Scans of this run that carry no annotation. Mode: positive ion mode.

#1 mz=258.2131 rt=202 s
#Product m/z;relative abundance
81.0755;3
95.0899;4
222.1880;39
223.1916;4
240.1989;100
241.2021;9
258.2094;40

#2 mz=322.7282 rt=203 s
#Product m/z;relative abundance
72.0862;17
84.0856;48
86.1023;100
110.0758;59
116.0751;14
120.0837;87
121.0685;15
124.0796;23
129.1066;36
130.0909;41
132.0860;13
136.0786;25
147.1183;58
152.0740;16
156.0799;16
157.1371;46
175.1200;17
177.0663;23
185.1322;18
187.1472;34
241.0421;18
287.0183;24

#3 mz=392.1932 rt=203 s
#Product m/z;relative abundance
70.0706;21
84.0854;12
86.1014;48
102.0597;13
104.0570;41
110.0747;26
120.0850;67
121.0695;20
132.1051;24
136.0796;100
147.1187;12
149.0639;21
159.0939;22
166.0899;22
170.0667;14
188.0768;48
197.1307;20
201.1273;18
229.1573;59
233.0984;51
243.1360;39
321.0710;36

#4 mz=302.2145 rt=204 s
#Product m/z;relative abundance
86.1012;100
87.1039;4
102.0942;4
110.0755;3
120.0851;7
132.1057;26
143.1216;81
144.1250;6
159.0956;4
166.9833;4
171.1163;6
189.1269;9
195.0130;4
202.1091;3
245.0848;3

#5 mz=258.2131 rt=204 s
#Product m/z;relative abundance
70.0713;4
81.0747;4
84.0864;3
95.0902;6
110.0756;4
120.0841;6
222.1880;34
223.1898;5
240.1982;100
241.2023;10
256.1902;4

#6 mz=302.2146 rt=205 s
#Product m/z;relative abundance
69.0754;3
86.1012;100
87.1043;4
102.0952;3
107.0528;5
120.0841;8
132.1059;22
143.1213;69
144.1252;5
171.1162;4
189.1265;9
202.1103;3

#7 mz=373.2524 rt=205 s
#Product m/z;relative abundance
84.0489;22
86.1013;100
101.0755;15
120.0840;13
129.0694;23
131.1218;17
132.1055;35
141.0701;16
152.1112;15
187.0104;11
196.1467;78
197.1313;82
205.0197;26
214.1568;29
215.1422;11
223.0306;57
224.1423;12
241.0403;55
242.1528;52
243.1376;23
321.0720;16
355.2387;11

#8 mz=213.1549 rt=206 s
#Product m/z;relative abundance
79.0595;16
81.0744;4
83.0528;4
91.0585;8
93.0744;24
95.0519;4
97.0693;4
105.0493;7
107.0894;18
133.1043;11
135.1202;100
136.1237;8
149.1365;6
159.1192;3
195.0956;4

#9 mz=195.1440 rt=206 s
#Product m/z;relative abundance
79.0598;22
81.0764;4
91.0592;10
93.0736;23
94.0804;5
95.0543;7
97.0690;3
105.0477;10
105.0735;8
107.0543;7
107.0897;29
133.1042;10
135.0483;10
135.1198;100
136.1221;7
137.0661;5
147.0663;8

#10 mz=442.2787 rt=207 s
#Product m/z;relative abundance
72.0860;5
107.0531;11
149.0634;4
205.1364;17
206.1205;100
207.1237;14
220.1360;7
223.1468;5
276.2096;13
277.1939;16
278.1967;3
294.2198;12
425.2451;9

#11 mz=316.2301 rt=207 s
#Product m/z;relative abundance
84.0844;4
86.1011;100
87.1049;4
110.0748;9
120.0847;12
132.1064;35
136.0788;3
146.0644;6
156.0805;3
157.1373;61
158.1387;4
159.0954;3
185.1304;9
188.0737;17
203.1416;16
269.1108;5
287.1183;8

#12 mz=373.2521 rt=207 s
#Product m/z;relative abundance
84.0490;19
84.0854;6
86.1010;100
102.0596;14
110.0753;9
116.0746;16
120.0849;28
129.0698;12
131.1222;13
132.1054;22
159.0944;12
196.1485;11
197.1314;56
214.1555;8
215.1424;39
216.1451;7
223.0294;10
224.1454;6
241.0394;11
242.1524;23
243.1366;29
315.1724;8

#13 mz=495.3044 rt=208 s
#Product m/z;relative abundance
70.0706;5
86.1015;6
112.1162;9
120.0844;8
129.1421;7
136.0793;11
155.1216;18
159.0953;8
225.0951;8
229.1571;41
229.2056;9
237.1261;16
251.0731;5
253.0904;7
265.0911;23
421.2149;9
452.2552;8
466.2704;28
467.2756;10
478.2730;13
493.2809;35
495.2973;100

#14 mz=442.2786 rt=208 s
#Product m/z;relative abundance
72.0861;5
107.0532;12
149.0632;5
205.1364;18
206.1204;100
207.1236;15
220.1358;7
223.1467;5
276.2093;12
277.1939;17
278.1965;3
294.2198;11
425.2448;8

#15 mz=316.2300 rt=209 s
#Product m/z;relative abundance
86.1010;100
87.1040;4
110.0756;9
120.0853;8
132.1050;10
157.1371;73
158.1405;6
159.0951;4
185.1318;6
188.0723;5
203.1404;3
245.1883;6
314.2086;3

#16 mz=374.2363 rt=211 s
#Product m/z;relative abundance
84.0491;8
86.1011;100
87.1046;5
102.0593;14
110.0745;7
116.0742;17
120.0852;33
129.0681;5
132.1057;36
133.1099;5
136.0784;11
143.1221;10
147.1172;4
157.1364;16
197.1315;43
198.1327;4
215.1419;41
233.1675;7
242.1553;6
243.1366;46
244.1415;7
263.1407;5

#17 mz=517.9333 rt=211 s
#Product m/z;relative abundance
86.1014;43
120.0850;17
130.0684;39
131.0856;18
132.0852;17
134.0641;20
136.0791;49
157.1365;17
159.0948;100
177.1048;23
180.0702;22
195.0808;35
199.1834;23
201.1267;24
221.0943;42
257.1157;21
267.1007;23
289.1416;87
317.1360;29
342.1686;47
374.1935;48
392.2063;21

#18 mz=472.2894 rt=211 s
#Product m/z;relative abundance
72.0863;8
107.0533;8
137.0634;21
179.0741;5
205.1366;13
206.1208;84
207.1241;12
220.1361;7
235.1469;18
236.1311;100
237.1340;16
250.1463;6
253.1574;5
276.2097;10
277.1941;16
294.2199;11
306.2203;15
307.2047;16
324.2303;10
455.2563;18
456.2585;5
472.2823;70

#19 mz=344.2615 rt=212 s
#Product m/z;relative abundance
70.0703;17
72.0862;17
86.1013;100
87.1056;4
110.0755;7
120.0838;4
132.1059;7
142.1263;6
183.1529;8
185.1687;48
186.1712;5
187.1470;11
199.1846;7
213.1633;4
215.1423;3
229.1581;45
230.1593;4
233.1508;6
237.1381;4
245.1893;10

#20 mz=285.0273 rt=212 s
#Product m/z;relative abundance
92.0541;60
93.0584;4
108.0485;91
109.0513;4
110.0649;5
120.0586;3
130.0205;9
156.0151;100
157.0181;5

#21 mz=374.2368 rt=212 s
#Product m/z;relative abundance
84.0497;7
84.0843;8
86.1017;100
87.1035;5
102.0595;13
110.0752;7
116.0741;22
120.0843;50
130.0702;4
130.0901;6
132.1054;38
136.0792;7
143.1220;17
157.1370;11
197.1316;43
198.1348;5
201.1275;4
215.1427;45
216.1438;5
233.1678;12
243.1369;49
263.1408;8

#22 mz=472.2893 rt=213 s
#Product m/z;relative abundance
72.0863;10
107.0532;8
137.0633;25
179.0739;5
205.1366;14
206.1205;86
207.1238;12
220.1360;7
235.1469;19
236.1309;100
237.1336;15
250.1472;6
253.1576;4
276.2094;10
277.1942;15
294.2202;10
306.2201;13
307.2052;15
324.2295;10
455.2559;15
456.2587;5
472.2823;58

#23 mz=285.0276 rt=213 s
#Product m/z;relative abundance
92.0542;69
93.0568;4
108.0486;100
109.0516;8
110.0642;8
120.0598;6
130.0209;12
156.0148;100
157.0169;6

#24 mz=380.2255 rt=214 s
#Product m/z;relative abundance
74.0650;6
86.1013;29
101.0749;7
110.0753;7
120.0847;15
136.0786;3
142.1258;19
143.1231;8
166.0899;12
169.1378;3
187.1474;100
188.1497;10
215.1422;5
221.1336;3
267.1356;4

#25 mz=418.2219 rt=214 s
#Product m/z;relative abundance
86.1012;26
110.0741;8
120.0841;11
129.1076;7
130.0684;43
132.0845;52
132.1053;12
134.0640;12
142.0689;13
143.1216;13
151.0899;8
159.0956;100
160.0986;14
170.0627;49
177.1044;11
180.0691;9
187.1468;10
189.1273;7
195.0788;14
221.0937;16
257.1165;11
289.1424;16

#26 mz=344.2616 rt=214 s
#Product m/z;relative abundance
70.0706;15
72.0857;16
84.0849;3
86.1012;100
87.1040;4
110.0751;8
120.0841;8
132.1058;5
156.0821;3
159.0936;3
183.1519;8
185.1679;55
186.1728;4
187.1482;10
199.1844;5
213.1628;8
229.1573;35
230.1620;5
231.1730;14
245.1884;3

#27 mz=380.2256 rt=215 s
#Product m/z;relative abundance
70.0696;4
74.0657;4
84.0858;8
86.1012;44
101.0757;8
110.0755;17
120.0843;34
130.0697;5
130.0907;5
136.0798;11
142.1255;22
143.1237;6
147.1178;5
158.0977;5
166.0903;24
170.0627;4
187.1470;100
188.1507;11
197.1337;5
215.1431;8
221.1317;5
267.1351;9

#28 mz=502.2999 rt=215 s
#Product m/z;relative abundance
72.0860;4
86.1018;3
137.0636;17
179.0729;3
235.1465;18
236.1304;100
237.1336;17
250.1461;8
253.1570;7
279.1357;7
306.2196;16
307.2043;20
308.2066;4
324.2299;16
325.2329;3
485.2653;11
486.2697;4

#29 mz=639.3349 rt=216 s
#Product m/z;relative abundance
116.0743;30
120.0844;31
239.1413;10
253.1562;12
263.1411;100
264.1435;17
265.1570;48
279.1358;24
281.1518;10
293.1517;44
295.1667;81
296.1698;14
313.1780;34
323.1624;54
324.1641;10
331.1880;17
341.1723;17
440.2201;34
441.2202;11
470.2297;21
555.2786;14
621.3113;10

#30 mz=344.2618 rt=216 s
#Product m/z;relative abundance
70.0708;7
72.0862;31
86.1012;100
87.1043;5
110.0747;4
120.0842;6
132.1051;10
183.1521;4
185.1682;58
186.1728;5
199.1840;4
213.1633;8
229.1569;8
231.1725;5
245.1877;14

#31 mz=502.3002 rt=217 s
#Product m/z;relative abundance
72.0861;5
86.1011;6
120.0849;4
137.0634;18
229.1579;4
235.1469;17
236.1308;100
237.1340;18
245.1515;3
250.1456;9
253.1570;7
279.1363;10
306.2190;15
307.2036;18
308.2065;4
324.2301;15
485.2659;9
486.2701;4

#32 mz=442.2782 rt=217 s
#Product m/z;relative abundance
72.0861;6
107.0531;10
119.0529;8
147.0475;95
148.0508;10
187.1471;14
203.1204;10
204.1049;40
205.1361;11
206.1202;100
207.1239;16
215.1417;6
220.1354;10
223.1474;8
229.1569;9
274.1952;7
276.2087;8
277.1936;31
294.2192;38
295.2231;7
425.2447;10
440.2549;15

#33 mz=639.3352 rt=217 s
#Product m/z;relative abundance
116.0746;32
120.0844;34
211.1473;11
218.1056;11
251.1410;11
263.1410;100
264.1441;19
265.1565;43
279.1357;31
293.1518;39
295.1671;76
296.1706;15
313.1770;45
323.1626;55
331.1874;23
341.1730;22
359.1837;14
440.2189;29
470.2290;21
555.2830;17
585.2921;14
621.3139;12

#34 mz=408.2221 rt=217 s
#Product m/z;relative abundance
72.0865;14
84.0488;14
86.1012;84
102.0594;24
110.0753;13
120.0843;100
121.0875;9
129.1063;9
136.0779;11
159.0947;8
166.0889;50
175.1216;11
183.1180;7
183.1516;9
186.0939;7
197.1322;12
215.1415;48
231.1166;45
243.1361;14
249.1250;18
277.1203;43
293.0834;9

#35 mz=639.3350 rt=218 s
#Product m/z;relative abundance
116.0746;34
120.0848;26
187.1475;13
218.1055;21
236.1155;20
251.1420;17
263.1416;100
264.1441;18
265.1564;32
279.1361;29
293.1519;33
295.1676;66
297.1469;14
313.1781;57
323.1623;49
331.1881;42
341.1722;30
359.1830;20
440.2184;25
470.2296;24
555.2825;14
585.2935;17

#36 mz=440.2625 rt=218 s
#Product m/z;relative abundance
72.0866;7
86.1007;8
107.0534;8
119.0535;7
147.0476;100
148.0500;9
201.0571;11
203.1216;7
204.1048;53
205.1076;7
205.1356;7
206.1203;65
207.1226;7
215.1427;14
229.1567;8
275.1780;12
277.1933;16
292.2045;22
294.2191;21
323.0938;15
425.2459;8
440.2566;10

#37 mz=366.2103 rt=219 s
#Product m/z;relative abundance
84.0836;7
86.1006;33
91.0581;6
110.0762;18
120.0839;100
121.0898;10
129.1078;6
130.0658;6
136.0806;15
144.0841;11
147.1178;6
149.0625;6
159.0951;7
162.0951;18
166.0893;7
173.1317;67
174.1346;7
183.1156;5
201.1271;6
207.1164;57
208.1169;6
223.1560;6

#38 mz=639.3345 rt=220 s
#Product m/z;relative abundance
116.0746;34
120.0846;25
218.1053;28
236.1155;24
251.1413;20
263.1415;100
264.1449;17
265.1568;38
269.1519;16
279.1363;33
293.1522;33
295.1674;67
297.1469;16
313.1782;63
323.1625;50
331.1886;47
341.1730;35
359.1834;21
440.2198;24
470.2300;26
555.2813;15
585.2931;18

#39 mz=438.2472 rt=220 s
#Product m/z;relative abundance
72.0868;3
86.1007;4
119.0524;7
120.0841;4
147.0475;100
148.0512;10
173.1326;4
201.0583;5
203.1202;6
204.1047;65
205.1078;8
206.1198;7
218.1198;4
221.1311;7
229.1570;4
274.1931;5
275.1779;19
276.1792;3
292.2043;40
293.2066;8
323.0927;7

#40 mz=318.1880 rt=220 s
#Product m/z;relative abundance
120.0843;5
130.0689;14
132.0843;38
142.0686;8
144.0844;32
159.0952;100
160.0804;4
160.0978;10
170.0630;17
301.1551;5

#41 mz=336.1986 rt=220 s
#Product m/z;relative abundance
86.1012;12
103.0585;3
110.0753;7
120.0846;100
121.0880;7
132.1064;5
143.1216;13
177.1055;17

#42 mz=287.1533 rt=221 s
#Product m/z;relative abundance
92.0536;11
108.0486;16
110.0750;6
156.0154;14
215.1287;100
216.1295;6

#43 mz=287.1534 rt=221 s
#Product m/z;relative abundance
92.0538;10
108.0492;10
120.0857;4
130.0702;4
156.0160;11
158.0639;3
215.1280;100
216.1311;10

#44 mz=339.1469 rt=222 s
#Product m/z;relative abundance
70.0697;16
86.1014;65
110.0743;20
116.0749;28
120.0842;100
121.0879;28
130.0685;13
143.1216;31
144.1246;13
154.0210;16
172.0336;22
190.0427;16
208.0530;18
228.1052;23
244.1004;15
245.1059;36
251.1087;17
254.1112;26
257.1072;16
260.1122;14
266.1157;13
319.0966;25

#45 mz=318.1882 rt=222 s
#Product m/z;relative abundance
86.1014;10
105.0732;3
107.0533;4
110.0753;10
117.0622;4
120.0843;11
130.0688;18
130.0906;5
132.0843;40
141.1055;3
142.0679;12
144.0845;37
145.0987;3
146.0629;4
159.0948;100
160.0971;16
162.0575;4
170.0644;19
171.0693;4
187.1492;3
270.2089;4
301.1562;7

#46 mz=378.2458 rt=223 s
#Product m/z;relative abundance
70.0706;11
72.0861;22
86.1008;100
104.0578;11
110.0765;9
116.0747;5
120.0845;58
121.0884;8
124.1136;4
143.1226;4
166.0896;13
169.1362;6
172.1184;36
176.1098;7
185.1678;53
187.1475;11
213.1638;7
217.1388;26
221.1289;8
229.1583;14
263.1400;6
265.1561;6

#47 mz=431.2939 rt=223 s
#Product m/z;relative abundance
72.0862;9
86.1013;46
110.0751;13
116.0746;8
120.0852;18
132.1060;9
136.0799;11
155.0867;11
159.0954;25
159.1160;100
160.1176;7
171.1525;10
173.1310;29
187.1105;34
187.1472;12
201.1261;11
229.1568;7
245.1892;19
263.1420;13
273.1260;15
320.1648;7
429.2466;12

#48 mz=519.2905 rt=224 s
#Product m/z;relative abundance
86.1013;29
100.0796;11
116.0746;66
118.0900;60
120.0844;73
121.0879;9
136.0795;11
159.0954;15
173.1308;11
183.1519;7
201.1264;12
211.1468;100
212.1495;13
229.1569;45
231.1723;65
239.1418;45
240.1445;8
257.1515;25
259.1673;28
263.1418;88
264.1434;15
406.2342;10

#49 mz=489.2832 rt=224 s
#Product m/z;relative abundance
70.0707;9
86.1007;41
98.1008;13
110.0747;13
116.0746;34
120.0846;55
121.0878;9
136.0788;10
145.0643;75
147.1176;12
159.0947;11
171.1522;17
180.1053;11
199.1472;100
200.1474;18
201.1269;15
227.1425;31
229.1211;10
229.1589;16
233.1682;12
263.1409;28
342.1330;11

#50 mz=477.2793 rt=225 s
#Product m/z;relative abundance
86.1011;7
101.0756;4
116.0749;31
120.0849;40
121.0883;5
142.1264;4
143.1231;3
187.1475;100
188.1505;12
215.1421;27
216.1455;5
263.1418;30
264.1455;6

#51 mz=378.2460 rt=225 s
#Product m/z;relative abundance
70.0706;12
72.0864;6
86.1015;41
103.0586;4
110.0751;9
120.0849;100
121.0882;11
132.1061;6
166.0896;6
172.1189;8
176.1109;11
185.1684;17
186.0950;4
187.1468;10
217.1392;16
218.1381;4
221.1311;9
229.1575;29
233.1652;11
263.1421;22
265.1561;4
279.1740;5

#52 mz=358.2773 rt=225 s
#Product m/z;relative abundance
70.0705;4
84.0868;6
86.1014;100
87.1056;5
110.0740;9
120.0840;14
129.1067;4
130.0684;3
132.1075;6
136.0808;4
156.0795;4
159.0960;4
187.1491;3
199.1835;33
200.1857;4
245.1920;10
289.1652;18

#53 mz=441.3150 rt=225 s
#Product m/z;relative abundance
70.0705;15
86.1013;21
110.0749;7
120.0848;39
136.0802;13
147.0475;32
148.0527;6
165.1070;8
173.1319;9
183.1528;10
185.1687;18
187.1465;12
197.1316;7
204.1051;17
206.1205;19
215.1430;18
225.0946;13
229.1583;100
230.1618;10
231.1152;7
267.1050;7
292.2046;7

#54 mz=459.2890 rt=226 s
#Product m/z;relative abundance
70.0710;16
72.0863;24
86.1016;83
102.0585;17
120.0849;28
132.1045;13
136.0801;19
169.1377;14
171.1162;18
173.0954;24
173.1312;17
185.1675;16
187.1118;45
197.1314;17
200.1419;24
201.1266;100
215.1056;28
229.1212;40
242.1533;25
245.1888;17
263.1410;18
323.0948;18

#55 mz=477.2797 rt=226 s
#Product m/z;relative abundance
86.1012;6
101.0755;4
116.0747;31
120.0848;39
121.0881;4
142.1267;5
187.1475;100
188.1506;11
215.1420;27
216.1456;4
263.1417;28
264.1448;6

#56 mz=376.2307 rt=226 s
#Product m/z;relative abundance
70.0706;25
72.0854;5
86.1016;17
104.0567;5
110.0752;4
120.0846;100
121.0882;9
132.1061;4
159.0966;5
169.1369;5
172.1191;13
183.1522;7
188.0759;6
211.1470;4
217.1380;22
219.1531;11
229.1574;37
230.1615;4
263.1414;44
264.1457;6
279.1736;10
303.1443;5

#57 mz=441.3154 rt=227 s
#Product m/z;relative abundance
70.0701;22
86.1011;22
110.0758;16
120.0849;52
136.0789;32
137.0632;16
147.0477;24
169.1368;44
183.1524;13
185.1683;24
197.1317;26
201.0572;17
204.1039;13
206.1201;21
215.1424;13
225.0948;19
229.1574;100
230.1585;12
267.1034;10
285.1160;12
285.1337;12
422.1626;20

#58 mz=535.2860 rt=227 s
#Product m/z;relative abundance
86.0658;5
86.1016;20
112.0797;11
116.0746;49
120.0849;48
121.0880;5
130.0904;13
132.0695;58
136.0791;7
225.1630;52
226.1663;7
227.1417;5
243.1729;14
245.1526;100
246.1553;18
253.1570;31
263.1418;81
264.1449;12
271.1679;6
273.1475;36
274.1496;6
400.2255;5

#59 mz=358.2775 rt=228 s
#Product m/z;relative abundance
86.1015;100
87.1022;4
110.0743;3
120.0849;5
132.1050;7
199.1835;36
227.1778;5
245.1885;18

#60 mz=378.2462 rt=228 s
#Product m/z;relative abundance
70.0711;13
72.0862;6
86.1010;26
103.0588;3
104.0573;5
110.0749;4
120.0844;100
121.0875;9
132.1065;4
159.0942;3
166.0892;6
172.1194;10
180.1051;5
185.1684;18
217.1399;11
219.1508;7
229.1569;26
230.1582;4
263.1411;13
279.1732;11

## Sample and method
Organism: Mus musculus
Acquired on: impact
Preparation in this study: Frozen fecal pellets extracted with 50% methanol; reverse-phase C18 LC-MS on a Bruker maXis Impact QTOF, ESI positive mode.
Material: feces
Method: LC-MS C18 positive ESI, maXis Impact
Latitude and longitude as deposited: 32.84 N, 117.26 W
Treatment: uninfected control
Infection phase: post
Extract: 50% methanol
Health: healthy
Time: day 64 post-infection
